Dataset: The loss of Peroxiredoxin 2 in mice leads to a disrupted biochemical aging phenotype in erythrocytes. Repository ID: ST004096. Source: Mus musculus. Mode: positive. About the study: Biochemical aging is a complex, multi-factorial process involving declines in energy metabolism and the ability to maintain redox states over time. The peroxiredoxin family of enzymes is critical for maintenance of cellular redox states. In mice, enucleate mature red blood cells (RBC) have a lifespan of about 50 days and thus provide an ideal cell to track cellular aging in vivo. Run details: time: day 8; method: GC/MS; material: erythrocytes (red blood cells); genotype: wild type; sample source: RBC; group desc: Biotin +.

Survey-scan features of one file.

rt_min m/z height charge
14.63 203.4 6.0e4 -
14.63 293.2 6.1e4 -
14.63 176.3 6.5e4 -
14.64 125.0 6.9e4 -
14.64 278.7 6.9e4 -
14.64 279.3 1.0e5 -
14.64 190.0 9.3e4 -
14.64 295.2 6.9e4 -
14.65 355.7 1.1e5 -
14.65 238.9 6.6e4 -
14.65 279.7 1.1e5 -
14.65 219.9 6.1e4 -
14.66 134.0 1.2e5 -
14.66 249.1 1.2e5 -
14.66 69.1 8.0e4 -
14.66 103.2 7.2e4 -
14.66 66.1 6.7e4 -
14.66 251.1 1.3e5 -
14.66 179.0 8.2e4 -
14.66 204.9 1.5e5 -
14.67 248.6 6.3e4 -
14.67 325.8 1.1e5 -
14.67 339.4 9.3e4 -
14.67 197.9 6.0e4 -
14.68 75.3 1.2e5 -
14.68 195.1 9.8e4 -
14.68 149.3 7.8e4 -
14.68 337.3 6.0e4 -
14.68 280.4 2.1e5 -
14.70 71.7 1.4e5 -
14.71 221.0 2.1e5 -
14.71 503.1 7.4e4 -
14.71 204.0 1.7e5 -
14.71 277.1 6.8e4 -
14.71 357.3 2.2e5 -
14.71 463.7 8.1e4 -
14.71 277.5 7.2e4 -
14.72 356.7 1.6e5 -
14.72 140.2 1.5e5 -
14.72 234.2 1.5e5 -
14.72 100.1 1.3e5 -
14.72 194.9 1.2e5 -
14.72 371.0 1.1e5 -
14.72 87.1 1.1e5 -
14.72 210.1 1.1e5 -
14.72 344.5 1.0e5 -
14.72 62.1 9.5e4 -
14.72 253.7 7.3e4 -
14.72 178.3 2.4e5 -
14.72 180.2 2.3e5 -
14.72 222.2 1.7e5 -
14.72 300.3 1.5e5 -
14.72 372.4 1.5e5 -
14.72 189.6 1.3e5 -
14.72 451.8 6.3e4 -
14.73 430.2 1.5e5 -
14.73 223.2 1.2e5 -
14.73 250.4 9.8e4 -
14.73 317.5 9.4e4 -
14.73 316.1 9.0e4 -
14.73 295.2 8.8e4 -
14.73 431.2 8.2e4 -
14.73 338.4 7.1e4 -
14.73 241.6 6.7e4 -
14.73 314.3 2.6e5 -
14.73 154.2 2.4e5 -
14.73 457.4 2.3e5 -
14.73 194.2 2.3e5 -
14.73 54.2 2.2e5 -
14.73 198.2 2.2e5 -
14.73 253.1 2.2e5 -
14.73 182.1 2.0e5 -
14.73 315.3 1.9e5 -
14.73 168.2 1.9e5 -
14.73 456.4 1.9e5 -
14.73 243.3 1.9e5 -
14.73 364.5 1.8e5 -
14.73 114.2 1.7e5 -
14.73 235.2 1.7e5 -
14.73 350.5 1.7e5 -
14.73 311.3 1.7e5 -
14.73 170.1 1.6e5 -
14.73 65.2 1.5e5 -
14.73 312.5 1.5e5 -
14.73 230.3 1.5e5 -
14.73 244.4 1.4e5 -
14.73 455.5 1.4e5 -
14.73 317.2 1.3e5 1
14.73 297.2 1.3e5 -
14.73 239.1 1.3e5 -
14.73 225.2 1.2e5 -
14.73 102.1 1.2e5 -
14.73 289.4 1.2e5 -
14.73 60.2 1.2e5 -
14.73 270.5 1.1e5 -
14.73 252.1 1.0e5 -
14.73 321.9 9.9e4 -
14.73 271.5 9.8e4 -
14.73 287.2 9.4e4 -
14.73 345.4 9.4e4 -
14.73 240.2 9.2e4 -
14.73 237.2 9.1e4 -
14.73 416.1 9.1e4 -
14.73 441.7 8.7e4 -
14.73 362.9 8.5e4 -
14.73 279.3 8.4e4 -
14.73 363.7 8.4e4 -
14.73 401.6 6.8e4 -
14.73 268.4 6.7e4 -
14.74 66.2 2.4e5 -
14.74 211.2 2.3e5 -
14.74 184.1 2.0e5 -
14.74 323.3 1.7e5 -
14.74 365.5 1.7e5 -
14.74 226.4 1.6e5 -
14.74 300.0 1.6e5 -
14.74 285.2 1.5e5 -
14.74 242.2 1.5e5 -
14.74 258.3 1.3e5 -
14.74 251.1 1.3e5 -
14.74 210.0 1.2e5 -
14.74 311.8 1.2e5 -
14.74 349.4 1.1e5 -
14.74 54.0 1.1e5 -
14.74 269.2 1.0e5 -
14.74 88.1 8.5e4 -
14.74 346.6 6.8e4 -
14.74 298.4 6.8e4 -
14.74 224.4 6.5e4 -
14.74 270.0 7.0e4 -
14.75 415.5 6.7e4 -
14.75 359.6 7.4e4 -
14.76 328.0 1.6e5 -
14.76 94.5 9.9e4 -
14.76 238.7 6.5e4 -
14.76 298.9 6.4e4 -
14.76 114.9 6.2e4 -
14.77 248.7 8.0e4 -
14.77 155.5 6.6e4 -
14.77 190.1 1.2e5 -
14.77 329.8 8.3e4 -
14.77 401.0 9.0e4 -
14.77 161.7 7.6e4 -
14.77 344.2 6.4e4 -
14.78 144.8 1.0e5 -
14.79 203.9 1.0e5 -
14.79 96.8 9.9e4 -
14.79 249.8 6.6e4 -
14.79 120.3 6.7e4 -
14.80 265.1 2.0e5 -
14.80 295.1 1.1e5 -
14.80 56.1 6.1e4 -
14.80 202.8 7.9e4 -
14.81 328.8 7.7e4 -
14.81 357.2 7.0e4 -
14.82 178.1 6.5e4 -
14.82 144.8 7.0e4 -
14.82 201.6 6.0e4 -
14.82 197.4 7.9e4 -
14.83 72.1 1.8e5 -
14.83 162.4 6.8e4 -
14.83 340.0 1.4e5 -
14.83 190.2 9.8e4 -
14.83 315.1 6.3e4 -
14.83 70.2 6.0e4 -
14.84 269.2 8.2e4 -
14.84 87.1 7.8e4 -
14.84 188.7 7.8e4 -
14.84 85.1 6.9e4 -
14.85 295.0 1.1e5 -
14.85 94.9 8.2e4 -
14.85 415.2 1.2e5 -
14.85 339.5 8.9e4 -
14.86 489.2 7.0e4 -
14.86 401.1 6.9e4 -
14.86 297.0 6.8e4 -
14.86 429.1 2.1e5 -
14.86 324.1 6.0e4 -
14.87 105.1 8.9e4 -
14.87 220.2 8.0e4 -
14.87 96.9 7.2e4 -
14.87 163.1 1.1e5 -
14.87 119.6 8.4e4 -
14.87 415.0 1.3e5 1
14.88 248.6 8.7e4 -
14.88 116.7 6.4e4 -
14.88 220.7 1.6e5 -
14.88 429.9 8.6e4 -
14.88 317.4 6.4e4 -
14.89 205.3 2.0e5 -
14.89 144.9 7.7e4 -
14.89 268.1 9.8e4 -
14.89 197.3 9.3e4 -
14.89 86.9 6.6e4 -
14.90 313.1 6.0e4 -
14.90 265.5 9.2e4 -
14.90 117.1 1.2e5 -
14.90 401.1 8.3e4 -
14.90 82.1 6.4e4 -
14.91 71.9 1.4e5 -
14.91 431.1 1.2e5 -
14.91 279.8 1.2e5 -
14.91 280.4 1.9e5 -
14.91 195.1 1.5e5 -
14.91 251.0 1.2e5 -
14.92 93.2 6.7e4 -
14.92 430.2 1.4e5 -
14.93 284.2 7.1e4 -
14.93 222.0 9.2e4 -
14.93 266.1 8.4e4 -
14.93 189.3 7.3e4 -
14.94 219.1 1.1e5 -
14.94 118.1 6.3e4 -
14.94 297.3 6.1e4 -
14.94 131.6 6.4e4 -
14.95 267.8 7.5e4 -
14.95 324.7 1.4e5 -
14.95 252.2 6.5e4 -
14.95 344.0 6.2e4 1
14.95 299.1 7.8e4 1
14.95 145.5 7.3e4 -
14.96 218.3 6.1e4 -
14.96 416.8 6.0e4 1
14.96 323.2 6.0e4 -
14.97 196.1 6.0e4 -
14.97 399.0 8.9e4 -
14.97 164.9 6.5e4 -
14.97 71.9 1.4e5 -
14.97 163.1 1.0e5 -
14.97 266.5 1.0e5 -
14.97 265.7 6.6e4 -
14.97 130.8 6.6e4 -
14.98 313.0 7.1e4 -
14.98 202.8 6.2e4 -
14.98 293.2 6.9e4 -
14.99 132.4 1.6e5 -
14.99 95.4 1.4e5 -
14.99 120.7 7.7e4 -
15.00 96.9 9.6e4 -
15.00 428.3 7.4e4 -
15.00 313.5 6.5e4 -
15.00 328.2 9.8e4 -
15.00 239.1 7.8e4 -
15.00 398.8 6.0e4 -
15.00 203.2 1.1e5 -
15.00 128.7 8.9e4 -
15.00 93.1 6.8e4 -
15.00 69.1 6.7e4 -
15.00 105.1 6.3e4 -
15.00 297.0 6.2e4 -
15.00 263.4 6.0e4 -
15.01 129.1 1.8e5 -
15.01 249.0 1.7e5 -
15.01 415.1 1.7e5 -
15.01 295.1 7.5e4 -
15.01 97.4 7.4e4 -
15.01 254.1 6.2e4 -
15.01 85.1 6.0e4 -
15.01 117.2 1.0e5 -
15.01 71.2 9.8e4 -
15.01 121.1 7.9e4 -
15.01 503.1 7.1e4 -
15.01 161.1 6.0e4 -
15.02 280.5 2.2e5 -
15.02 218.9 8.2e4 -
15.02 164.9 7.6e4 -
15.02 284.2 7.4e4 -
15.02 489.3 8.7e4 -
15.03 354.2 6.8e4 -
15.03 220.2 6.3e4 -
15.04 266.0 1.0e5 -
15.04 176.4 9.9e4 -
15.04 162.3 6.1e4 -
15.04 328.0 9.5e4 -
15.04 134.0 9.1e4 -
15.04 278.9 7.4e4 -
15.05 190.1 1.4e5 -
15.05 340.2 1.2e5 -
15.05 343.5 6.8e4 -
15.05 428.3 1.4e5 -
15.05 77.0 6.5e4 -
15.05 268.1 1.2e5 -
15.05 296.4 6.0e4 -
15.06 116.9 1.3e5 -
15.06 279.2 8.0e4 -
15.06 356.1 1.0e5 -
15.06 68.8 6.5e4 -
15.07 416.3 6.9e4 -
15.07 326.1 1.4e5 -
15.07 324.4 8.9e4 -
15.07 89.1 6.8e4 -
15.07 222.3 6.0e4 -
15.07 202.8 6.0e4 -
15.08 355.6 1.3e5 -
15.08 197.2 1.2e5 -
15.08 279.9 1.2e5 -
15.08 323.1 7.1e4 -
15.08 149.1 1.2e5 -
15.08 131.1 8.3e4 -
15.08 95.2 7.5e4 -
15.09 179.1 1.1e5 -
15.09 357.2 9.3e4 -
15.09 399.1 7.3e4 -
15.09 121.0 7.1e4 -
15.09 429.5 1.0e5 -
15.09 248.3 6.2e4 -
15.09 339.9 8.3e4 -
15.10 339.5 9.7e4 -
15.11 96.8 1.1e5 -
15.11 325.6 9.7e4 -
15.11 431.2 7.1e4 -
15.11 200.8 6.3e4 -
15.11 252.6 6.1e4 -
15.11 77.1 1.2e5 -
15.11 103.0 9.4e4 -
15.11 145.1 7.7e4 -
15.11 357.0 7.4e4 -
15.12 264.8 1.3e5 -
15.12 203.1 9.6e4 -
15.12 219.2 9.1e4 -
15.12 311.0 6.8e4 -
15.12 163.0 9.2e4 -
15.12 279.8 8.4e4 -
15.12 115.0 7.0e4 -
15.12 375.2 6.9e4 -
15.13 284.1 9.6e4 -
15.14 253.1 1.2e5 -
15.14 146.2 1.1e5 -
15.14 329.0 7.0e4 -
15.14 313.0 6.8e4 -
15.14 255.2 6.5e4 -
15.14 383.2 6.4e4 -
15.14 249.8 6.3e4 -
15.14 299.0 6.1e4 -
15.14 164.6 6.0e4 -
15.15 266.0 1.0e5 -
15.15 132.7 1.8e5 -
15.15 210.1 9.5e4 -
15.15 134.1 8.3e4 -
15.16 269.1 8.2e4 -
15.16 239.2 6.6e4 -
15.16 71.4 9.6e4 -
15.16 295.1 9.1e4 -
15.16 165.0 8.0e4 -
15.16 293.3 7.2e4 -
15.16 195.3 6.5e4 -
15.17 205.3 2.1e5 -
15.17 328.3 9.7e4 -
15.18 135.3 1.0e5 -
15.18 89.1 9.4e4 -
15.18 146.2 8.3e4 -
15.18 385.3 6.8e4 -
15.18 340.5 1.8e5 -
15.18 279.5 1.1e5 -
15.18 357.1 1.0e5 -
15.18 324.5 1.0e5 -
15.18 220.3 7.9e4 -
15.18 475.4 7.6e4 -
15.18 145.1 7.2e4 -
15.18 369.3 6.3e4 -
15.19 265.1 2.1e5 -
15.19 134.6 1.4e5 -
15.19 204.0 9.1e4 -
15.19 266.5 8.7e4 -
15.19 399.0 7.0e4 -
15.19 252.1 6.5e4 -
15.19 294.8 6.9e4 -
15.19 328.0 1.3e5 -
15.19 104.7 7.1e4 -
15.20 176.4 6.6e4 -
15.20 353.4 6.2e4 -
15.20 162.7 6.7e4 -
15.21 356.2 1.1e5 -
15.21 563.3 6.0e4 -
15.22 315.2 6.7e4 -
15.22 95.7 2.5e5 -
15.22 358.6 6.5e4 -
15.22 222.9 6.2e4 -
15.22 222.1 7.6e4 -
15.22 428.1 7.2e4 -
15.22 354.2 6.3e4 -
15.23 326.1 1.2e5 -
15.23 71.8 1.2e5 -
15.23 195.3 8.8e4 -
15.23 189.5 7.3e4 -
15.23 134.0 7.0e4 -
15.23 415.4 9.1e4 -
15.23 146.0 8.9e4 -
15.23 220.0 7.1e4 -
15.23 430.3 6.8e4 -
15.23 131.0 6.4e4 -
15.24 295.2 9.3e4 -
15.24 344.2 8.8e4 -
15.24 97.2 6.9e4 -
15.24 203.0 6.1e4 -
15.24 85.1 7.0e4 -
15.25 268.1 9.4e4 -
15.25 299.1 6.9e4 -
15.25 163.1 1.2e5 -
15.25 266.1 1.0e5 -
